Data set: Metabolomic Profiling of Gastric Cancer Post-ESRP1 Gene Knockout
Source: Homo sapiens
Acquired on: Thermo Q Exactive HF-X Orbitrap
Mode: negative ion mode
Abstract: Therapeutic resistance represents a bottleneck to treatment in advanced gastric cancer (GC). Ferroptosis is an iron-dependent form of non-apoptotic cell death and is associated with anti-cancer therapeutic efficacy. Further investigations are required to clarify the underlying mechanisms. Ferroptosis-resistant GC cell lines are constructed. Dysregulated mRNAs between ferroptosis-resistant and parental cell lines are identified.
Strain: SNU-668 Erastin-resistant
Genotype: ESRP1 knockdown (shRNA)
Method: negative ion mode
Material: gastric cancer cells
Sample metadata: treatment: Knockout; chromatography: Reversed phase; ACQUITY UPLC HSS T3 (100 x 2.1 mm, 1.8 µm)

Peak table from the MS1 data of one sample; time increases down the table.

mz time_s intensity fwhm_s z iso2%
393.0192 82 3.6e5 4 - -
406.0107 82 3.2e5 3 - -
155.8646 83 6.0e5 9 - -
135.8938 83 4.0e5 6 - -
427.9144 83 3.2e5 5 - -
80.9738 83 3.7e6 9 - -
251.0783 83 6.8e5 4 - -
197.8073 83 2.6e6 7 - -
82.9708 83 1.5e6 15 - -
199.8044 83 1.3e6 7 - -
96.9517 83 5.0e5 3 - -
96.9862 84 6.1e5 5 - -
108.9009 84 2.5e6 4 - -
462.0661 84 1.7e6 5 1 -
164.8353 84 1.5e6 23 - -
201.8015 84 3.2e5 7 - -
195.8102 84 2.0e6 7 - -
153.8677 84 9.3e5 9 - -
484.0478 84 4.3e5 5 - -
115.0390 85 3.6e5 9 - -
96.9506 85 5.9e5 2 - -
266.9931 85 5.8e5 2 - -
209.8333 85 3.2e5 14 - -
293.0545 85 1.1e6 4 1 26
257.0776 85 3.7e5 4 - -
628.0550 85 3.4e5 20 - -
132.8669 86 4.9e5 21 - -
134.8640 86 3.3e5 8 - -
96.9863 86 5.6e5 3 - -
108.9009 86 2.5e6 3 - -
131.0340 86 1.7e6 3 - -
251.1035 87 3.3e5 5 - -
130.8883 87 3.0e5 21 - -
131.0340 88 1.9e6 3 - -
104.9528 88 1.7e6 9 - -
207.8362 88 9.6e5 16 - -
150.8857 88 4.9e5 21 - -
158.9777 88 1.2e6 6 - -
288.8163 88 2.9e5 11 - -
152.8828 88 5.1e5 27 - -
164.9563 89 1.6e6 27 - -
130.0864 89 2.6e6 4 - -
108.9009 90 2.4e6 1 - -
128.9586 90 1.3e6 5 - -
215.8680 90 4.0e5 17 - -
108.9009 91 2.2e6 4 - -
201.0375 91 1.2e6 15 - -
174.0012 91 4.9e5 12 - -
80.9738 91 2.7e6 3 - -
243.9678 91 6.9e5 13 - -
158.9777 92 1.3e6 4 - -
96.9511 92 4.7e5 3 - -
134.8641 92 3.2e5 11 - -
187.0413 92 1.3e6 15 - -
205.8391 92 1.1e6 15 - -
213.8888 92 8.2e5 15 - -
96.9857 92 4.4e5 2 - -
186.0449 92 3.4e5 15 - -
162.9562 93 7.2e5 22 - -
96.9869 93 3.8e5 2 - -
255.8220 94 3.7e5 14 - -
257.8189 94 3.4e5 15 - -
215.8858 94 5.4e5 15 - -
148.9792 94 1.4e6 27 - -
157.8621 94 7.1e5 18 - -
159.8592 94 4.6e5 15 - -
184.9436 94 2.9e5 13 - -
130.0864 95 2.4e6 4 - -
157.0110 95 2.0e6 30 1 -
158.9777 95 1.3e6 3 - -
171.9462 95 1.0e6 26 - -
182.9465 95 3.1e5 15 - -
89.0387 96 1.0e6 2 - -
91.0184 96 6.3e5 2 - -
158.8459 96 3.4e5 18 - -
80.9738 96 2.5e6 4 - -
203.0043 96 2.9e5 13 - -
170.8325 96 4.8e5 20 - -
158.9777 96 1.3e6 5 - -
163.8393 97 3.5e5 18 - -
343.0235 97 3.1e5 9 - -
168.8355 97 3.1e5 14 - -
341.0266 98 9.8e5 8 - -
284.0719 98 8.8e5 8 1 -
295.0933 98 5.6e5 8 - -
91.0188 98 6.2e5 3 - -
128.9585 99 1.1e6 2 - -
99.9247 99 5.1e5 18 - -
90.9996 99 3.7e5 8 - -
281.1166 99 3.7e5 8 - -
265.0228 99 3.0e5 7 - -
89.0201 99 3.8e5 2 - -
172.9850 100 4.0e5 23 - -
89.0081 100 9.9e5 11 - -
117.0183 100 6.7e5 64 - -
102.9557 100 3.5e6 2 - -
237.0902 100 1.6e6 9 - -
283.0827 100 4.6e5 8 - -
273.0546 100 4.4e5 8 1 -
117.0547 100 5.7e5 9 - -
152.0756 100 4.4e5 7 - -
229.0584 100 4.0e5 8 - -
168.0960 100 3.4e5 8 - -
91.0192 101 5.5e5 4 - -
253.0643 101 4.2e5 8 - -
263.0257 101 3.8e5 7 - -
171.0072 101 4.0e5 19 - -
227.0613 101 1.2e6 8 - -
119.9460 101 6.6e5 30 - -
89.0253 101 6.0e5 9 - -
360.0867 101 3.6e5 9 1 -
133.0132 102 1.0e6 11 - -
89.0201 102 3.8e5 2 - -
191.0820 102 3.8e5 12 - -
115.0198 102 4.9e5 14 - -
80.9738 103 2.0e6 4 - -
90.9868 103 6.5e5 10 - -
257.9943 103 4.7e5 14 - -
356.1637 103 3.0e5 6 - -
108.9009 104 1.7e6 2 - -
259.9915 104 3.9e5 13 - -
249.0490 104 3.8e5 7 - -
248.0328 104 8.1e5 9 1 -
130.0864 105 2.3e6 10 - -
222.0299 105 2.5e6 9 1 -
108.9009 105 1.6e6 3 - -
104.9528 105 1.5e6 2 - -
147.0442 105 1.0e6 9 - -
238.0039 105 5.1e5 9 - -
270.0204 105 4.2e5 11 - -
89.0384 106 8.1e5 3 - -
276.0852 106 8.1e5 8 1 -
351.1322 106 4.8e5 6 - -
300.0466 106 3.7e5 9 - -
284.0302 106 3.1e5 8 - -
224.0270 106 9.1e5 8 - -
233.0621 106 5.3e5 8 - -
268.0232 106 8.9e5 11 - -
278.0519 106 7.6e5 11 - -
133.0133 107 8.0e5 18 - -
333.0938 107 3.6e5 10 - -
128.9585 107 1.4e6 2 - -
116.0707 107 6.9e5 21 - -
289.9443 108 3.6e5 14 - -
80.9738 109 1.7e6 2 - -
130.0864 109 2.0e6 2 - -
160.9347 109 4.7e5 24 - -
94.9240 110 3.3e6 5 - -
89.0078 110 7.2e5 2 - -
128.0343 110 1.7e6 27 - -
326.9100 111 3.8e5 4 - -
128.9586 111 1.1e6 6 - -
292.9425 111 3.2e5 7 - -
324.9130 111 4.1e5 4 - -
170.8325 111 3.9e5 6 - -
134.8937 112 1.6e6 4 - -
136.8907 112 4.9e5 10 - -
132.0293 113 1.1e6 15 - -
130.0864 113 2.1e6 6 - -
153.8677 113 1.2e6 15 - -
131.0452 113 1.2e6 10 - -
116.0707 113 5.8e5 48 - -
80.9737 114 1.9e6 2 - -
94.9240 115 2.2e6 1 - -
91.0183 115 6.5e5 3 - -
132.0292 115 1.1e6 3 - -
155.8646 115 7.4e5 13 - -
108.9009 116 8.0e5 6 - -
199.0064 116 3.2e5 16 - -
94.9240 117 2.2e6 14 - -
118.0499 118 5.8e5 42 - -
154.8976 118 3.3e5 33 - -
130.0865 119 1.8e6 1 - -
130.0864 120 1.9e6 4 - -
132.9453 120 1.5e6 16 - -
146.9696 120 4.4e5 9 - -
196.8107 120 4.3e5 38 - -
80.9738 120 2.0e6 8 - -
210.9496 120 3.6e5 28 - -
89.0395 121 7.1e5 2 - -
200.9207 121 3.8e5 20 - -
92.9269 121 2.2e6 3 - -
89.0264 121 3.9e5 9 - -
90.0266 122 1.9e6 13 - -
89.0385 122 8.2e5 1 - -
96.9859 122 3.5e5 3 - -
112.9848 123 2.3e6 1 - -
89.0086 123 7.6e5 2 - -
117.9276 123 7.0e5 109 - -
251.8628 123 3.5e5 24 - -
103.0390 123 9.0e5 21 - -
96.9511 124 3.4e5 3 - -
201.8015 124 2.1e6 79 - -
187.0006 124 3.9e5 19 - -
92.9269 125 1.9e6 1 - -
249.8657 125 3.4e5 24 - -
164.9563 125 4.8e5 12 - -
80.9738 125 1.8e6 9 - -
184.9436 126 3.7e5 27 - -
92.9269 126 2.0e6 2 - -
